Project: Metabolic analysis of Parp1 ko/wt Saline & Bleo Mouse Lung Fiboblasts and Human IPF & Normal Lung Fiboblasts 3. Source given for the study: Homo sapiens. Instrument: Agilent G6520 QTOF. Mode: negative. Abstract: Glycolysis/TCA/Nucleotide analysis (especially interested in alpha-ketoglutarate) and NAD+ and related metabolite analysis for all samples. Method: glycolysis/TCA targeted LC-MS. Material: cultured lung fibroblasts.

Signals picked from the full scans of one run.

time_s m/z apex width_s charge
14 210.928 1.5e3 6 -
20 258.918 1.4e3 16 -
27 171.139 1.5e3 9 -
34 171.135 1.5e3 11 -
36 258.920 2.0e3 75 -
61 256.235 2.2e3 29 -
71 248.043 1.4e3 34 -
83 1008.003 1.3e3 30 -
90 281.247 1.2e3 54 -
94 171.137 1.7e3 51 -
100 242.176 1.8e3 9 -
101 402.312 2.0e3 6 -
101 393.276 1.4e3 7 -
101 409.311 1.4e3 9 1
102 409.306 1.2e3 8 1
102 241.216 1.2e3 55 -
107 208.070 1.3e3 63 -
109 274.051 1.5e3 15 -
110 210.931 2.5e3 24 -
111 249.033 4.0e3 76 1
111 248.043 1.4e3 17 -
111 1062.017 2.1e3 30 1
111 286.911 1.5e3 24 -
113 232.924 2.4e3 20 -
113 599.527 1.5e3 29 -
116 261.057 1.8e3 26 -
121 154.946 2.3e3 89 -
122 437.302 1.9e3 32 1
124 421.154 1.7e3 34 -
124 284.267 1.3e3 57 -
126 417.321 5.0e3 35 1
127 426.357 4.4e3 34 -
127 402.313 3.1e3 30 -
127 461.345 1.5e3 28 -
128 393.276 2.7e3 28 1
128 242.176 2.1e3 35 -
128 366.336 1.5e3 19 -
130 336.326 5.2e3 19 1
130 404.307 1.4e3 24 -
133 427.361 1.5e3 32 -
133 255.087 1.3e3 14 -
134 227.199 1.2e3 25 -
136 205.158 1.3e3 26 -
137 241.061 1.2e3 5 -
141 241.058 1.7e3 10 -
143 239.058 1.1e4 13 -
143 313.077 7.3e3 12 1
143 240.059 3.2e3 11 -
143 297.046 2.5e3 12 1
143 149.009 1.8e3 13 -
143 375.134 1.2e3 9 -
144 165.040 8.2e3 15 1
144 223.027 8.0e3 14 1
144 91.021 1.8e3 16 -
145 121.033 2.0e3 54 -
148 176.988 1.3e3 38 -
149 119.035 1.8e5 145 1
149 996.010 1.3e5 388 1
149 966.995 1.6e4 401 1
149 983.995 3.6e3 36 -
149 261.058 2.6e3 70 -
149 393.274 1.7e3 11 -
149 150.931 1.6e3 9 -
149 357.929 1.3e3 23 -
150 955.972 3.6e5 36 1
150 727.992 1.4e4 26 1
150 855.977 1.1e4 25 1
150 939.999 1.1e4 15 1
150 896.015 4.3e3 49 1
150 827.985 4.2e3 39 1
150 581.957 3.6e3 25 1
150 755.982 2.4e3 26 1
150 1005.970 2.3e3 48 1
150 249.034 2.0e3 16 -
150 691.974 1.8e3 444 -
150 693.971 1.5e3 25 -
150 1008.003 1.5e3 105 -
151 393.095 7.5e3 9 1
151 715.972 2.1e3 14 1
152 409.310 3.4e4 11 1
152 211.133 7.3e3 6 1
152 369.240 1.7e3 7 -
153 357.120 3.2e3 14 1
153 235.181 3.0e3 6 -
154 233.154 3.6e3 6 1
154 369.245 1.2e3 13 -
156 134.894 2.6e3 23 -
156 171.137 1.8e3 55 -
157 409.090 2.9e3 19 1
162 289.049 1.4e3 7 -
164 285.100 2.0e3 7 -
168 412.108 2.5e3 24 -
170 413.104 3.7e3 30 -
171 287.054 3.5e3 30 1
171 208.933 1.7e3 38 -
173 375.129 4.8e3 30 -
173 255.088 3.3e3 28 1
173 249.031 2.5e3 13 -
174 411.106 9.9e3 29 -
187 285.100 2.5e3 231 -
188 227.201 1.5e3 85 -
189 176.043 1.3e3 8 -
193 807.993 1.3e3 11 -
193 728.991 1.2e3 9 -
195 421.225 3.0e4 13 1
198 281.245 1.2e3 8 -
199 428.129 1.3e3 19 -
200 284.267 1.3e3 35 -
207 428.127 2.2e3 10 -
208 250.144 1.9e3 12 -
213 265.147 3.5e3 14 -
213 325.184 1.5e3 11 1
214 325.182 1.8e3 14 1
219 249.034 2.6e3 37 -
221 429.124 2.4e3 81 -
221 311.167 1.9e3 16 -
224 339.326 1.2e3 16 -
225 208.070 1.2e3 75 -
226 248.972 1.4e4 98 1
228 297.153 1.2e3 14 -
230 59.014 5.1e3 106 -
231 171.133 1.7e3 10 -
232 210.070 1.3e3 89 -
234 245.042 8.0e4 92 -
234 427.125 1.3e4 62 -
235 311.295 2.6e3 19 1
237 428.128 2.7e3 53 -
237 208.072 1.3e3 6 -
238 89.024 2.5e3 64 -
239 247.040 2.9e4 107 1
241 313.039 3.6e3 82 -
242 134.046 1.1e4 37 1
242 208.069 1.5e3 20 -
244 246.046 6.9e3 89 -
244 191.055 1.2e3 47 -
245 379.250 5.5e3 17 1
245 277.143 1.4e3 17 1
246 283.264 3.5e5 17 1
246 426.128 3.1e3 62 -
246 365.265 1.4e3 12 -
247 209.066 1.3e4 94 -
249 101.024 3.3e3 81 -
253 269.248 3.1e3 20 1
253 391.018 1.2e3 74 -
254 281.248 2.0e3 28 -
254 208.072 1.2e3 8 -
255 978.975 1.2e3 35 -
261 255.232 6.6e4 20 1
261 351.220 1.3e3 19 -
267 242.075 5.8e3 25 -
269 121.031 1.4e3 89 -
270 241.072 4.1e4 23 -
271 940.999 1.3e3 82 -
273 297.243 1.3e3 29 -
275 241.214 3.0e3 28 -
282 227.201 3.4e3 25 -
282 241.217 1.9e3 17 -
286 171.137 1.7e3 96 -
286 176.044 1.3e3 117 -
288 249.033 3.1e3 45 -
303 171.139 1.5e3 7 -
306 199.169 3.8e3 26 -
308 171.136 1.6e3 9 -
310 121.031 1.7e3 68 -
313 208.071 1.3e3 128 -
321 210.929 1.4e3 5 -
329 281.248 1.2e3 37 -
331 258.918 1.6e3 9 -
333 248.043 1.5e3 7 -
334 176.044 1.6e3 83 -
339 210.930 1.5e3 25 -
343 248.042 1.3e3 25 -
345 281.247 1.3e3 109 1
350 171.137 1.6e3 76 -
352 210.932 1.3e3 18 -
358 138.019 2.5e3 24 -
360 209.068 1.4e3 47 -
390 1008.007 1.2e3 48 -
394 330.917 1.2e3 62 -
398 261.057 3.6e3 358 -
399 157.122 3.8e3 121 -
399 807.988 1.6e3 180 -
399 121.031 1.3e3 69 -
404 285.100 2.6e3 54 -
413 248.042 1.3e3 95 -
417 241.217 1.3e3 119 -
419 978.976 1.3e3 288 -
426 176.044 1.6e3 51 -
433 258.920 1.9e3 159 -
438 135.032 1.4e3 46 -
441 1008.003 1.2e3 97 -
442 263.052 1.3e3 37 -
444 249.033 4.0e3 176 -
447 143.107 2.9e3 45 -
456 284.267 1.3e3 67 -
458 285.099 2.3e3 16 1
459 121.031 1.6e3 25 -
461 175.042 1.1e4 505 -
464 171.137 1.8e3 53 -
466 755.983 1.6e3 230 -
